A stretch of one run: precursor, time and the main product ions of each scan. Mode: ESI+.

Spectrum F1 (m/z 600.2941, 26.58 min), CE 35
High (30-100%) | 453.271

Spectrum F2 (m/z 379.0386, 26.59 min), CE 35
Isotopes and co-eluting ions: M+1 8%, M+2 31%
High (30-100%) | 311.019
Mid (10-30%) | 310.000

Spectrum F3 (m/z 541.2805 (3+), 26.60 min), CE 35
High (30-100%) | 736.545
Mid (10-30%) | 491.362; 509.669
Low (0-10%) | 497.977; 525.658; 679.961

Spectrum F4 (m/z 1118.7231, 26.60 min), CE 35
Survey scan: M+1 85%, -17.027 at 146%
High (30-100%) | 473.248; 777.250; 966.021

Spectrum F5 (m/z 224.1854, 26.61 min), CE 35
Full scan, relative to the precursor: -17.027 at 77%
High (30-100%) | 183.068; 207.068; 208.123
Low (0-10%) | 139.127; 161.027; 177.822; 197.003

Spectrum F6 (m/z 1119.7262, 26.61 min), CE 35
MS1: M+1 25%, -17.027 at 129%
High (30-100%) | 928.056; 987.493; 1038.232
Mid (10-30%) | 582.325; 771.270; 775.488; 795.183; 907.599; 956.185; 1082.481; 1102.227

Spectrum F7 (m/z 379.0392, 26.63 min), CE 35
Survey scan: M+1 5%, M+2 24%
High (30-100%) | 310.029; 310.987

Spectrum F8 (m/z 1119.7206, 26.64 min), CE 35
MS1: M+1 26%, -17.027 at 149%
High (30-100%) | 651.569; 816.805
Mid (10-30%) | 609.547; 712.234; 739.300; 957.073; 1055.523; 1102.221
Low (0-10%) | 1101.355

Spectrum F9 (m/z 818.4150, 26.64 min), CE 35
High (30-100%) | 680.038; 736.350; 778.011; 786.579
Mid (10-30%) | 665.976; 722.345; 736.986; 800.684; 801.458
Low (0-10%) | 472.298; 571.246; 688.337; 744.653; 808.313

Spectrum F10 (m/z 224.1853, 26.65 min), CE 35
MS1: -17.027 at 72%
High (30-100%) | 207.114; 208.126
Mid (10-30%) | 197.032; 206.261
Low (0-10%) | 154.151; 181.162; 182.956; 189.082; 189.901; 195.959; 209.964

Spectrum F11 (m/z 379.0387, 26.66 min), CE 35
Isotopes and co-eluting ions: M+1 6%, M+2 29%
High (30-100%) | 309.995; 311.015

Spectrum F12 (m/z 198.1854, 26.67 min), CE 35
High (30-100%) | 67.035; 81.072; 86.086; 93.100; 95.114; 100.135; 114.115; 121.098; 128.149; 156.179
Mid (10-30%) | 71.063; 79.108; 163.196; 180.136

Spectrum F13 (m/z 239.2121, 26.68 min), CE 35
High (30-100%) | 211.070; 219.137; 221.101
Mid (10-30%) | 198.200; 212.248
Low (0-10%) | 119.069; 139.036; 155.161; 157.140; 190.180; 201.884; 203.031; 204.122; 216.976

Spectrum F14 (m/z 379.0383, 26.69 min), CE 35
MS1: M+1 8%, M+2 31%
High (30-100%) | 309.980; 310.947

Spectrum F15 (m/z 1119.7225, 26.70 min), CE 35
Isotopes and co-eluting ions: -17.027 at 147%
High (30-100%) | 780.277; 846.706; 904.430; 939.152; 1101.304
Mid (10-30%) | 745.211; 795.496; 968.931
Low (0-10%) | 1087.265

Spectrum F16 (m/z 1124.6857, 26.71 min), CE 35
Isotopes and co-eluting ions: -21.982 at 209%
High (30-100%) | 1066.597
Mid (10-30%) | 1065.856; 1106.609
Low (0-10%) | 995.645; 1096.633

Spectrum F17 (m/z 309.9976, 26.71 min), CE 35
High (30-100%) | 246.018; 267.925; 281.966
Mid (10-30%) | 202.053; 204.056; 244.005
Low (0-10%) | 177.024; 208.081; 209.112; 245.173; 247.112

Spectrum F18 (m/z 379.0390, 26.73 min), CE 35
High (30-100%) | 310.921
Mid (10-30%) | 309.914

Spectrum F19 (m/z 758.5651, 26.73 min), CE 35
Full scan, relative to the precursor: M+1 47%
High (30-100%) | 281.043; 583.544; 596.001; 671.339; 712.823; 733.898
Mid (10-30%) | 341.309; 447.223; 496.339; 611.054; 678.064; 689.636; 690.551; 736.748

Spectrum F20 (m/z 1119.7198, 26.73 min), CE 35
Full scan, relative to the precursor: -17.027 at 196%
High (30-100%) | 464.396; 667.043; 681.005; 801.452; 903.498; 927.114; 1015.613; 1100.927

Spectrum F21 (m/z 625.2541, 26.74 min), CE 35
High (30-100%) | 488.152
Mid (10-30%) | 413.266; 607.309

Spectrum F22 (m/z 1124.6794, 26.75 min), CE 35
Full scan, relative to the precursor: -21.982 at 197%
High (30-100%) | 1066.544
Mid (10-30%) | 1106.557
Low (0-10%) | 995.550

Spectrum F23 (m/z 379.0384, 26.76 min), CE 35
High (30-100%) | 310.946
Mid (10-30%) | 309.990

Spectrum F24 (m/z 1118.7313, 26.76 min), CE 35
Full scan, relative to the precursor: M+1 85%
High (30-100%) | 985.363; 986.169; 1045.176
Mid (10-30%) | 486.335; 666.044; 794.342; 956.062; 986.835; 1100.136
Low (0-10%) | 875.797; 1025.608

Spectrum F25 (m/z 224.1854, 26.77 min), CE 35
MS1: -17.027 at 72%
High (30-100%) | 183.045; 207.265; 208.146
Low (0-10%) | 139.183; 154.140; 159.081; 161.020; 168.151; 178.047; 182.152; 188.024; 191.243; 196.943; 210.085

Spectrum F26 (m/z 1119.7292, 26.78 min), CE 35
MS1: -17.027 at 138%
High (30-100%) | 774.792; 917.031; 957.216; 1102.517
Mid (10-30%) | 485.332; 794.210; 908.391; 1091.660
Low (0-10%) | 675.652; 906.544

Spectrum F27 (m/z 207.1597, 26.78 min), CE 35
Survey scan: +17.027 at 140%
High (30-100%) | 133.108; 145.171; 151.120
Mid (10-30%) | 89.108
Low (0-10%) | 189.073; 190.098

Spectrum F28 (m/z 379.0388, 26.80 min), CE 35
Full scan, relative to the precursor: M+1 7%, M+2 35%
High (30-100%) | 309.930; 310.926

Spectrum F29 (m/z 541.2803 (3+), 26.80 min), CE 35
High (30-100%) | 736.520
Mid (10-30%) | 491.361
Low (0-10%) | 509.665; 525.732; 679.994

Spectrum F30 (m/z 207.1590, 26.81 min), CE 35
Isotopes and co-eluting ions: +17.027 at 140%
High (30-100%) | 133.135; 145.067; 151.156
Mid (10-30%) | 89.115; 190.221
Low (0-10%) | 189.139

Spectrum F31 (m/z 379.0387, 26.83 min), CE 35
High (30-100%) | 309.999; 310.991

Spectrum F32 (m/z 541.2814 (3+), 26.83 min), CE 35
High (30-100%) | 736.499
Mid (10-30%) | 491.271
Low (0-10%) | 509.657; 525.472

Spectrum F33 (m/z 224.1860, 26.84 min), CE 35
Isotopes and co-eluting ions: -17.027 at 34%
High (30-100%) | 196.956; 207.132; 208.126
Mid (10-30%) | 160.890; 199.130
Low (0-10%) | 154.010; 174.905; 180.954; 183.001; 189.157; 189.992; 193.130; 196.026

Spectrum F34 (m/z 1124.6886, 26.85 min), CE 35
High (30-100%) | 1066.494
Mid (10-30%) | 1106.589
Low (0-10%) | 995.524; 1067.570

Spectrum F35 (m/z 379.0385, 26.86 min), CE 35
High (30-100%) | 309.928; 310.932

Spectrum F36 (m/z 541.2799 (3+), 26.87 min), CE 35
High (30-100%) | 736.552
Mid (10-30%) | 491.284
Low (0-10%) | 509.731; 525.696

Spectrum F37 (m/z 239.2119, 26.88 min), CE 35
High (30-100%) | 133.152; 193.140; 203.182; 211.241; 219.046; 221.043; 222.234; 225.209
Mid (10-30%) | 136.992; 168.188; 204.102; 208.250; 212.019; 218.055

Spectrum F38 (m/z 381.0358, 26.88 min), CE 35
High (30-100%) | 313.003
Mid (10-30%) | 311.978

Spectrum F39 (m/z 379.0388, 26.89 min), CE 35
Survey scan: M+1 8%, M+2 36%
High (30-100%) | 310.048; 310.973

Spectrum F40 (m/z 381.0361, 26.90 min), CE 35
High (30-100%) | 312.028; 312.985

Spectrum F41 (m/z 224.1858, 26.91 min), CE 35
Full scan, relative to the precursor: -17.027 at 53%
High (30-100%) | 206.998; 208.152
Mid (10-30%) | 161.104; 183.070
Low (0-10%) | 154.140; 168.071; 189.145; 189.895; 192.158; 193.079; 196.201; 197.043; 199.083

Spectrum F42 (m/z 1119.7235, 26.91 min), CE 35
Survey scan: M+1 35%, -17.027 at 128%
High (30-100%) | 793.322; 798.736; 967.068; 1101.501
Mid (10-30%) | 456.410; 1004.203

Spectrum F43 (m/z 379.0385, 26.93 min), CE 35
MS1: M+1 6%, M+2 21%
High (30-100%) | 309.946; 310.961

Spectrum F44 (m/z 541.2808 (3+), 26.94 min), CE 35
High (30-100%) | 736.544
Mid (10-30%) | 491.351
Low (0-10%) | 509.724; 525.631; 680.005

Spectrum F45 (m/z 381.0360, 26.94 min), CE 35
High (30-100%) | 311.997; 313.021

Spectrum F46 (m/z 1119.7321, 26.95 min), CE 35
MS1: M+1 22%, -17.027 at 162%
High (30-100%) | 825.212; 936.105; 957.199; 1077.330
Mid (10-30%) | 1073.284

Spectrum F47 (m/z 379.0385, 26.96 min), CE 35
High (30-100%) | 309.959; 310.935

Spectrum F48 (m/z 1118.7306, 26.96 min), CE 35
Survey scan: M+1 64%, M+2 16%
High (30-100%) | 610.522; 625.940; 794.065; 818.276; 826.056; 956.537; 1058.751; 1082.033
Mid (10-30%) | 704.601

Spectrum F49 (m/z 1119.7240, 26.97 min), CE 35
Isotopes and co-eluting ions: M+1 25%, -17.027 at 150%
High (30-100%) | 633.494; 795.224; 796.450; 1087.301
Mid (10-30%) | 957.471; 1100.760; 1101.517

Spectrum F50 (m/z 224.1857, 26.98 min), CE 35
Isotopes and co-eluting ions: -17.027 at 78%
High (30-100%) | 182.901; 207.111; 208.199
Low (0-10%) | 161.057; 169.985; 188.123; 189.095; 189.972; 197.183; 215.222

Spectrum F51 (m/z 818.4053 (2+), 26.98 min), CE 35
High (30-100%) | 680.004; 736.542; 778.047; 786.611; 1164.574
Mid (10-30%) | 665.928; 722.658; 777.395; 801.021; 1065.407; 1165.562; 1221.593
Low (0-10%) | 744.550; 1066.548

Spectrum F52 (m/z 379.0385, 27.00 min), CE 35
High (30-100%) | 309.974; 310.956

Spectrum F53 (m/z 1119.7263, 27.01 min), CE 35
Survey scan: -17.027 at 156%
High (30-100%) | 786.954; 885.518; 988.576; 1002.674; 1061.702; 1104.836
Mid (10-30%) | 666.415

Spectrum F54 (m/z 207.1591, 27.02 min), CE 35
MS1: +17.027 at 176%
High (30-100%) | 133.077; 145.127; 151.095
Mid (10-30%) | 190.187
Low (0-10%) | 189.133

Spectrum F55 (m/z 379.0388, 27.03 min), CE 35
High (30-100%) | 310.007; 310.990

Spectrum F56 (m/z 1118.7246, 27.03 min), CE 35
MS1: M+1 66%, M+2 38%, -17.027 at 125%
High (30-100%) | 594.193; 654.200; 1032.878; 1055.608
Mid (10-30%) | 681.872; 793.461; 794.150; 826.485; 893.384; 938.274; 996.074; 1100.546

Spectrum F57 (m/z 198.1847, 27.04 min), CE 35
High (30-100%) | 83.063; 93.112; 97.111; 107.113; 114.144; 121.150
Mid (10-30%) | 67.101; 79.115; 139.126
Low (0-10%) | 138.132; 168.164

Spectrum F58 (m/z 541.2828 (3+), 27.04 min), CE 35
High (30-100%) | 736.529
Mid (10-30%) | 491.344; 509.669
Low (0-10%) | 497.872; 525.517; 680.040

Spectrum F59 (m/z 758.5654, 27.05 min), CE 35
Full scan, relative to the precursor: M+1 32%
High (30-100%) | 281.154; 429.108; 629.359; 735.235; 740.445
Mid (10-30%) | 331.935; 408.956; 425.076; 455.069; 496.345; 582.579; 638.185; 700.707; 737.938

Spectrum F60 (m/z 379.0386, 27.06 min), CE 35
High (30-100%) | 310.995
Mid (10-30%) | 310.005

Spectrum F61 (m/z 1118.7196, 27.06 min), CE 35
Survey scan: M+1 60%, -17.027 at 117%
High (30-100%) | 647.322; 891.901; 1080.466; 1088.041; 1100.961
Mid (10-30%) | 766.289; 795.382; 956.355

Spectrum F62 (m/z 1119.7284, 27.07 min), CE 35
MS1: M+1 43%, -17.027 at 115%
High (30-100%) | 833.675; 997.285; 1066.070; 1101.523
Mid (10-30%) | 313.114; 510.023; 788.079; 972.280; 1073.987; 1083.416
Low (0-10%) | 1099.883

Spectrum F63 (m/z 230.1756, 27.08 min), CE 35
High (30-100%) | 212.154

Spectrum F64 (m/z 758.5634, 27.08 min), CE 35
High (30-100%) | 247.049; 265.203; 281.201; 330.245; 415.027; 432.243; 496.293; 502.331; 578.322; 629.389; 654.414; 730.270; 740.035; 746.793

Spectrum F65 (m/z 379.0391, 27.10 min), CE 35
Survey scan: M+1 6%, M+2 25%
High (30-100%) | 310.977
Mid (10-30%) | 309.973

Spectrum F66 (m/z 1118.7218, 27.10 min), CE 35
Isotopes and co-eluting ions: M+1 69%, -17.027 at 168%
High (30-100%) | 485.345; 568.572; 866.926; 902.450; 955.391; 956.401; 999.230; 1100.331; 1101.167
Mid (10-30%) | 679.037; 776.645; 794.421

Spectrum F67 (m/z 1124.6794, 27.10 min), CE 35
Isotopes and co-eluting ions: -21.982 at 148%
High (30-100%) | 1066.601
Mid (10-30%) | 1065.856; 1106.618
Low (0-10%) | 995.485; 1038.673; 1096.594

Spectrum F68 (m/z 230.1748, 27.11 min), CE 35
High (30-100%) | 212.111

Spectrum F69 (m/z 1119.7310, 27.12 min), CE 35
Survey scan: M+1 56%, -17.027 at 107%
High (30-100%) | 398.261; 632.417; 653.457; 667.509; 796.275; 925.402; 936.732
Mid (10-30%) | 794.948; 897.425

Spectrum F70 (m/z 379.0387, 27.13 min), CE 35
High (30-100%) | 309.920; 310.942

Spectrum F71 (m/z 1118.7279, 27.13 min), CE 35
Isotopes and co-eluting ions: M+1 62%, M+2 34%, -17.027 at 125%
High (30-100%) | 655.699; 696.336; 794.555; 810.441; 842.771; 875.579; 956.096; 1011.689; 1086.659; 1100.181
Mid (10-30%) | 736.304

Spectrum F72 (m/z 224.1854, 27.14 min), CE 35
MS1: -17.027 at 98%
High (30-100%) | 207.098; 208.151
Mid (10-30%) | 183.071; 187.970; 206.162
Low (0-10%) | 178.179; 185.099; 189.053; 193.247; 196.197; 197.047; 210.049

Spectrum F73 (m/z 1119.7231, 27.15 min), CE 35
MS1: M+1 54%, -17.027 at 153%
High (30-100%) | 616.449; 695.142; 810.522; 957.261; 1059.437; 1061.706; 1075.181; 1084.092; 1101.716
Mid (10-30%) | 576.272; 778.493; 965.294; 990.140; 1073.501

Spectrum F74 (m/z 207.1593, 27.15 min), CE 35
High (30-100%) | 133.138; 145.126; 151.168
Mid (10-30%) | 89.051; 190.162
Low (0-10%) | 189.059

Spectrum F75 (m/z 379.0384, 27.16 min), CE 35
High (30-100%) | 310.946
Mid (10-30%) | 309.916

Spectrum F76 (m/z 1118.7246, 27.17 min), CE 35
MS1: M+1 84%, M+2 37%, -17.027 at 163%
High (30-100%) | 503.864; 669.245; 682.586; 728.389; 821.941; 876.742; 919.851; 955.991; 1029.577; 1030.452; 1045.699; 1058.243; 1088.514
Mid (10-30%) | 1100.309

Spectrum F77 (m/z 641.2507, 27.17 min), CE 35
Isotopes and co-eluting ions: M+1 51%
High (30-100%) | 623.171
Mid (10-30%) | 429.328; 613.210
Low (0-10%) | 195.045; 397.098; 448.206; 609.369

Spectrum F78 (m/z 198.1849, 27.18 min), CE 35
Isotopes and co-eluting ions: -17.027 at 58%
High (30-100%) | 69.079; 81.065; 83.077; 95.045; 107.063; 111.110; 114.094; 121.120
Mid (10-30%) | 109.106; 125.167; 135.090; 180.219
Low (0-10%) | 110.120; 181.123

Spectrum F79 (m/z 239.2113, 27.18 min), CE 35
High (30-100%) | 89.083; 133.102; 202.041; 203.262; 208.076; 211.193; 221.192
Mid (10-30%) | 143.115; 168.029; 169.113; 179.140; 185.223; 195.039
Low (0-10%) | 181.131

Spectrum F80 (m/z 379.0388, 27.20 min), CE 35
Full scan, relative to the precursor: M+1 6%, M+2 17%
High (30-100%) | 309.956; 310.942

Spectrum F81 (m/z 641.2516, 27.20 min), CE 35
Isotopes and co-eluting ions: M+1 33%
High (30-100%) | 623.122
Mid (10-30%) | 429.267; 613.294
Low (0-10%) | 609.367

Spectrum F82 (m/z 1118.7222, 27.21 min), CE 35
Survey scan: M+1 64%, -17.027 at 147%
High (30-100%) | 682.401; 758.453; 891.763; 1034.580; 1058.354
Mid (10-30%) | 609.151

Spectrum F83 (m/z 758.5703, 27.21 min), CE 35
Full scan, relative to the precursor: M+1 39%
High (30-100%) | 267.279; 281.131; 330.297; 429.247; 478.453; 502.705; 554.557; 638.227; 714.758; 716.172; 732.912; 736.080; 739.964; 740.803

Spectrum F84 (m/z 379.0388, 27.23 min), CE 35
High (30-100%) | 311.009
Mid (10-30%) | 310.022

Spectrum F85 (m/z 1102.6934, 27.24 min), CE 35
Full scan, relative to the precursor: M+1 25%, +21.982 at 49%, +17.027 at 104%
High (30-100%) | 648.316; 665.229; 666.320; 1084.542
Mid (10-30%) | 485.346; 486.374; 647.121; 1044.504
Low (0-10%) | 339.298; 607.233; 892.842; 971.509; 989.484; 1074.542

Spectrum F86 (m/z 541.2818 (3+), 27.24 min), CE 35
High (30-100%) | 736.500
Mid (10-30%) | 491.294
Low (0-10%) | 509.633; 525.633

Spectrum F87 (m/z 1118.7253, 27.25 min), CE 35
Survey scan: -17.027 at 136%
High (30-100%) | 622.651; 648.591; 682.577; 686.583; 764.107

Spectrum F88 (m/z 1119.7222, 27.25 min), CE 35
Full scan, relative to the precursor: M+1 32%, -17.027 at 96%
High (30-100%) | 1101.103
Mid (10-30%) | 344.417; 492.968; 944.632; 979.883
Low (0-10%) | 568.426; 863.861

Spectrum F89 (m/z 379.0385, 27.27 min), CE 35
High (30-100%) | 309.972; 310.963

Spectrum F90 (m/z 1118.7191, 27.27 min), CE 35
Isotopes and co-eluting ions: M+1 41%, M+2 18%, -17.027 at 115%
High (30-100%) | 746.335; 795.229; 987.206; 1005.396; 1058.512; 1100.243; 1103.391
Mid (10-30%) | 809.570

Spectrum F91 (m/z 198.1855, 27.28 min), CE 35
High (30-100%) | 81.021; 93.078; 97.012; 111.112; 114.156
Mid (10-30%) | 67.041; 85.113; 100.080; 109.100; 125.131; 163.129; 180.207
Low (0-10%) | 138.177; 181.178

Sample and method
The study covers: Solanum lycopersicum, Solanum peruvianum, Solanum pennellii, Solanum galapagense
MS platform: LTQ-FT (Thermo Fisher Scientific)
Run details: cultivar: LA3858; tissue: fruit; organism: Solanum peruvianum
Data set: Comparison of fruit metabolites among tomato varieties 2
